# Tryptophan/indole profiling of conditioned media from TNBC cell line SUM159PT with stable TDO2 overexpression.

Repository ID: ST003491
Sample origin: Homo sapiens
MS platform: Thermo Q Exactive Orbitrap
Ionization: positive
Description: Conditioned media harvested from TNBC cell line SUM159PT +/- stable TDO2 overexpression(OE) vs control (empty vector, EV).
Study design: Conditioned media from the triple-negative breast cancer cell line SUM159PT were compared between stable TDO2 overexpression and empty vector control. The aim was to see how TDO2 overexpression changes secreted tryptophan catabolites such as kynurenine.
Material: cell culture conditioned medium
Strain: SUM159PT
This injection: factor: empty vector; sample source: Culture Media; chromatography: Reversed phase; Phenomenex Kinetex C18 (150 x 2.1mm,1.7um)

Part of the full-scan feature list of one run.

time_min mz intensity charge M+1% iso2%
0.85 227.982 5.0e4 - - -
0.85 224.011 3.2e4 - - -
0.85 120.981 2.1e4 - - -
0.85 347.012 2.0e4 - - -
0.85 97.040 1.9e4 - - -
0.85 116.972 1.9e4 - - -
0.85 282.064 1.6e4 - - -
0.86 258.144 2.3e5 - - -
0.86 219.134 1.9e5 - - -
0.86 251.100 1.2e5 - - -
0.86 100.039 1.1e5 - - -
0.86 267.108 8.4e4 - - -
0.86 145.133 4.9e4 - - -
0.86 606.919 4.4e4 - - -
0.86 152.071 2.8e4 - - -
0.86 72.937 1.8e4 - - -
0.86 171.138 1.7e4 - - -
0.86 155.070 1.7e4 - - -
0.86 205.118 1.5e5 - - -
0.86 242.014 7.5e4 - - -
0.86 179.093 7.4e4 - - -
0.86 146.045 2.3e4 - - -
0.87 88.023 3.1e5 - - -
0.87 242.561 7.2e4 - - -
0.87 108.517 3.9e4 - - -
0.87 87.004 3.8e4 - - -
0.87 391.283 2.8e4 - - -
0.87 168.077 2.7e4 - - -
0.87 151.075 2.4e4 - - -
0.87 142.939 2.3e4 - - -
0.87 87.080 2.2e4 - - -
0.87 213.185 1.3e4 - - -
0.88 206.048 3.2e5 - - -
0.88 277.175 1.4e5 - - -
0.88 277.102 1.2e5 - - -
0.88 267.064 9.1e4 - - -
0.88 99.014 8.9e4 - - -
0.88 174.087 8.2e4 - - -
0.88 176.972 8.1e4 - - -
0.88 139.091 7.2e4 - - -
